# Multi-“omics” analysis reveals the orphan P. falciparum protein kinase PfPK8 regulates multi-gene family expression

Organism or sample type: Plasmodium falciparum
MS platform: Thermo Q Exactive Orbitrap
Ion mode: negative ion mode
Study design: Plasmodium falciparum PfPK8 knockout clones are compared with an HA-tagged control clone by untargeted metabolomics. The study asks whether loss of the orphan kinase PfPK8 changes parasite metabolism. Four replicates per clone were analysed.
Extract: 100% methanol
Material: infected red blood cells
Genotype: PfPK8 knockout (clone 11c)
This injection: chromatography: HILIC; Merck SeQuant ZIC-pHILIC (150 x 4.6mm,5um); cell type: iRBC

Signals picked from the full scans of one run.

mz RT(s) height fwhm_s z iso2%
568.833 1572 6.7e5 13 - -
294.938 1572 6.0e5 16 - -
334.938 1572 5.1e5 11 - -
789.403 1572 5.1e5 6 - -
122.968 1573 4.1e7 18 1 1
559.814 1573 1.7e6 15 - -
256.927 1573 1.4e6 15 - -
401.369 1573 1.1e6 15 - -
246.942 1573 8.5e5 14 - -
296.922 1573 7.2e5 9 - -
295.405 1573 6.1e5 15 - -
877.709 1573 5.8e5 11 - -
188.939 1574 6.7e7 16 1 1
228.932 1574 5.3e7 16 1 2
400.868 1574 4.3e7 15 1 2
294.904 1574 4.3e7 15 1 1
334.896 1574 3.5e7 15 1 3
347.886 1574 1.8e7 13 1 -
206.950 1574 1.5e7 18 1 2
367.882 1574 1.4e7 13 1 -
184.968 1574 1.3e7 20 1 -
440.860 1574 1.2e7 15 1 5
612.796 1574 9.6e6 13 1 4
506.832 1574 9.4e6 15 1 4
140.978 1574 8.9e6 20 1 -
312.914 1574 8.5e6 16 1 2
484.850 1574 3.5e6 13 1 -
546.824 1574 3.4e6 15 1 -
314.900 1574 2.3e6 14 1 -
579.811 1574 2.1e6 11 - -
665.779 1574 1.6e6 15 1 -
368.384 1574 1.4e6 11 2 -
389.877 1574 1.0e6 8 - -
453.850 1574 1.0e6 14 - -
526.828 1574 9.8e5 13 - -
908.707 1574 8.9e5 14 - -
791.740 1574 7.4e5 16 - -
654.788 1574 7.3e5 14 - -
1036.653 1574 6.8e5 14 - -
462.869 1574 6.3e5 8 - -
590.815 1574 6.2e5 14 - -
473.858 1574 5.7e5 4 - -
621.815 1574 5.5e5 10 - -
683.440 1574 5.1e5 14 - -
100.985 1575 3.4e7 21 1 1
166.957 1575 1.9e7 19 1 -
162.960 1575 1.7e7 20 - -
144.975 1575 1.6e7 18 1 -
824.725 1575 5.9e6 14 1 -
268.924 1575 5.3e6 17 - -
272.922 1575 3.5e6 15 - -
930.690 1575 3.0e6 14 1 6
190.955 1575 2.9e6 16 - -
150.962 1575 2.6e6 15 - -
718.761 1575 2.4e6 15 1 -
378.886 1575 2.3e6 13 1 -
168.973 1575 1.7e6 15 - -
348.388 1575 1.4e6 15 2 -
356.904 1575 1.3e6 13 - -
738.759 1575 1.2e6 12 - -
96.988 1575 1.1e6 20 - -
431.868 1575 6.4e5 8 - -
844.725 1575 6.0e5 15 - -
152.978 1575 5.5e5 10 - -
696.777 1575 5.2e5 13 - -
122.956 1575 5.0e5 13 - -
228.907 1576 6.8e5 20 - -
294.868 1576 4.8e5 9 - -
188.921 1577 9.5e5 19 - -
122.958 1577 7.0e5 20 - -
122.977 1578 5.3e5 6 - -
204.913 1600 5.4e5 9 1 6
220.887 1611 7.1e5 30 - -
116.960 1617 1.9e7 20 1 7
100.965 1617 7.4e5 12 - -
160.949 1618 1.2e7 20 - -
236.861 1618 8.7e6 16 1 21
336.818 1618 1.9e6 16 1 32
292.828 1618 1.4e6 14 1 29
374.773 1618 1.2e6 14 1 37
216.916 1618 9.6e5 18 1 15
298.862 1618 8.8e5 16 1 22
156.914 1618 5.4e5 18 - -
398.818 1618 4.7e5 16 - -
154.915 1619 3.6e6 17 - -
260.906 1619 1.1e6 18 - -
436.774 1619 1.0e6 15 1 39
162.948 1619 9.0e5 20 1 -
198.905 1620 3.5e6 18 1 14
100.965 1622 6.7e5 6 - -
293.176 1672 2.6e6 11 1 2
171.139 1675 6.1e5 19 1 -
94.980 1680 1.2e6 17 - -
166.054 1683 1.1e6 25 - -
109.004 1697 1.3e6 44 - -
277.145 1697 6.5e5 31 - -
112.977 1697 5.8e5 12 - -
213.161 1698 3.6e6 38 1 -
255.255 1698 6.7e5 10 - -
113.989 1698 5.6e5 80 - -
225.161 1699 9.3e6 42 - -
283.264 1699 7.4e6 32 1 2
514.328 1699 7.0e6 45 1 5
143.083 1699 7.8e5 48 - -
311.235 1699 4.6e5 34 - -
399.250 1699 3.5e6 38 1 5
367.224 1699 7.8e5 32 - -
227.178 1700 9.2e5 12 1 -
255.205 1700 6.0e5 13 - -
227.232 1700 5.2e5 8 - -
114.936 1701 3.0e6 10 - -
339.200 1701 6.4e5 26 - -
439.329 1701 6.1e5 36 - -
226.165 1704 1.3e6 41 - -
207.012 1704 6.1e5 15 - -
269.249 1707 7.5e5 30 - -
227.171 1708 6.6e5 9 - -
229.156 1709 4.8e5 25 - -
255.233 1710 5.4e7 28 1 -
451.329 1710 3.0e7 35 1 5
677.497 1710 2.2e7 31 1 -
739.498 1710 1.8e7 31 1 -
513.329 1710 1.5e7 34 - -
114.936 1710 3.9e6 26 - -
279.233 1710 3.0e6 26 - -
311.169 1710 2.9e6 25 1 -
325.184 1710 2.3e6 28 1 -
487.306 1710 2.2e6 34 1 32
241.156 1710 1.7e6 44 1 -
281.249 1710 1.4e6 32 - -
297.153 1710 1.0e6 26 - -
213.186 1710 5.2e5 23 - -
116.934 1711 1.9e6 33 - -
200.174 1711 7.4e5 15 - -
227.140 1711 5.2e5 39 - -
369.251 1712 1.2e6 32 1 -
255.261 1712 8.3e5 14 - -
253.217 1712 6.1e5 24 - -
273.207 1712 5.4e5 17 1 -
227.202 1713 1.1e8 23 1 1
199.170 1713 5.7e6 19 - -
741.503 1713 2.0e6 34 1 -
679.503 1713 2.0e6 35 - -
241.217 1713 1.5e6 25 - -
212.075 1713 1.5e6 15 - -
265.148 1713 1.2e6 25 - -
257.239 1713 1.1e6 27 - -
391.285 1713 9.3e5 13 1 -
467.324 1713 8.7e5 32 - -
280.236 1713 5.3e5 27 - -
135.945 1714 8.6e5 32 - -
271.228 1714 5.7e5 18 1 -
297.244 1714 5.4e5 15 - -
227.178 1715 1.3e6 7 1 -
255.255 1715 6.5e5 6 - -
227.165 1715 4.8e5 17 - -
965.666 1715 4.8e5 23 - -
227.178 1723 8.0e5 5 - -
123.902 1725 5.3e5 30 - -
213.115 1750 5.0e5 24 - -
114.936 1772 1.3e6 9 - -
114.936 1781 1.2e6 57 - -
109.004 1785 1.1e6 56 - -
109.004 1810 1.1e6 31 - -
114.936 1837 9.7e5 55 - -
109.004 1869 1.2e6 54 - -
109.004 1888 1.2e6 19 - -
109.004 1902 1.3e6 21 - -
